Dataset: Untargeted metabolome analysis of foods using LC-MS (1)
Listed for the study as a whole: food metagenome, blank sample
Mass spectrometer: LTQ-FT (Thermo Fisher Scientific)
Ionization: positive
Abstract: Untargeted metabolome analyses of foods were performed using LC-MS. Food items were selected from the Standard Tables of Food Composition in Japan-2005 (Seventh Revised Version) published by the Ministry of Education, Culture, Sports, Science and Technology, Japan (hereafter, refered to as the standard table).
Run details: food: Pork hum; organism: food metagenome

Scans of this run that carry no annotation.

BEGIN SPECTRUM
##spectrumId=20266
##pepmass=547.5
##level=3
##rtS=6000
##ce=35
(159.1,7)
(195.2,10)
(241.1,10)
(261.4,10)
(267.0,9)
(277.4,12)
(279.2,38)
(291.0,5)
(303.3,8)
(305.3,6)
(335.4,18)
(353.3,6)
(377.4,13)
(437.6,13)
(471.4,15)
(473.6,14)
(503.5,10)
(529.5,100)
END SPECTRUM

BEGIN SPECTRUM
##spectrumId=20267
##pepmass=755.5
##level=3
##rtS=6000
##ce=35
(363.8,2)
(546.7,2)
(614.0,29)
(614.7,100)
END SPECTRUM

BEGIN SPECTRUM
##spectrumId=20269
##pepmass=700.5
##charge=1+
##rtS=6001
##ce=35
(314.6,26)
(349.0,58)
(351.1,45)
(403.2,41)
(472.5,32)
(507.4,48)
(550.2,28)
(588.2,24)
(601.6,43)
(603.7,46)
(613.4,45)
(615.7,100)
(641.6,40)
(647.9,41)
(648.7,58)
(672.6,47)
(683.0,61)
(683.7,44)
END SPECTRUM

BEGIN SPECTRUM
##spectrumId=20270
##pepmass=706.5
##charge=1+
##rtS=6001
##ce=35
(299.9,3)
(319.4,8)
(353.3,67)
(354.2,9)
(375.4,5)
(393.2,7)
(409.3,100)
(410.4,12)
(411.2,7)
(547.5,18)
(548.4,6)
(574.9,2)
(575.9,3)
(605.5,30)
(606.5,27)
(671.7,3)
(687.7,18)
(688.4,4)
END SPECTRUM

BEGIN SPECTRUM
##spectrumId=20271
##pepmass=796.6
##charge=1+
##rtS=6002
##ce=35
(283.1,4)
(353.6,11)
(484.3,7)
(502.8,12)
(529.4,26)
(536.4,3)
(620.2,32)
(665.9,7)
(678.9,4)
(731.4,18)
(738.8,39)
(745.2,13)
(753.0,13)
(761.0,11)
(778.8,100)
END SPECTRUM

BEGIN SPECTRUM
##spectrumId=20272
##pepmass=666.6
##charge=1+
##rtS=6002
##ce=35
(234.1,48)
(253.5,34)
(277.4,36)
(302.1,29)
(356.4,21)
(409.4,20)
(419.6,16)
(431.8,40)
(474.2,17)
(488.5,65)
(554.5,44)
(598.9,23)
(609.4,33)
(610.3,23)
(617.6,43)
(625.6,51)
(642.5,15)
(648.5,100)
END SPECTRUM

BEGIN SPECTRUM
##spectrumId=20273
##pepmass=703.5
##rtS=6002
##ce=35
(283.3,12)
(335.2,49)
(351.2,24)
(391.3,13)
(392.6,12)
(407.5,23)
(489.3,17)
(563.3,92)
(577.7,32)
(578.3,30)
(579.6,31)
(589.6,29)
(590.6,20)
(603.5,100)
(619.3,38)
(684.4,18)
(685.7,28)
(686.5,35)
END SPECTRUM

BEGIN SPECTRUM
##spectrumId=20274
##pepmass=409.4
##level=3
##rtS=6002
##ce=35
(250.0,4)
(251.2,6)
(353.3,100)
(354.3,3)
END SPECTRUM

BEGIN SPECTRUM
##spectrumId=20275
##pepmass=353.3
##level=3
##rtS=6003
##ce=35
(195.2,15)
(335.5,100)
END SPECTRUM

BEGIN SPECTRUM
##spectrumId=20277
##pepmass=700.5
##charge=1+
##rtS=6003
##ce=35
(313.3,17)
(315.2,16)
(335.5,23)
(349.3,30)
(351.1,13)
(373.2,12)
(405.5,16)
(407.4,16)
(530.4,12)
(571.8,11)
(586.4,13)
(587.7,17)
(601.3,11)
(629.9,22)
(630.6,23)
(648.4,12)
(665.7,12)
(683.6,100)
END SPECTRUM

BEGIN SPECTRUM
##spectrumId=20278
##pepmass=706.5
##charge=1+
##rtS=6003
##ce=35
(319.3,9)
(320.5,9)
(353.2,88)
(354.3,16)
(375.5,13)
(393.4,6)
(409.4,100)
(410.4,16)
(547.6,21)
(548.6,7)
(575.4,7)
(587.6,11)
(588.6,5)
(591.6,7)
(605.6,20)
(621.6,5)
(687.6,12)
(688.9,7)
END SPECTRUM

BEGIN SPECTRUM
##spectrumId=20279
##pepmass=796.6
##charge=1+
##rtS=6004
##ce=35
(283.2,45)
(331.7,100)
(403.4,22)
(407.4,28)
(410.5,26)
(463.2,81)
(498.4,10)
(547.3,62)
(626.3,22)
(639.8,9)
(666.5,47)
(733.7,60)
(741.9,52)
(760.9,25)
(778.6,47)
END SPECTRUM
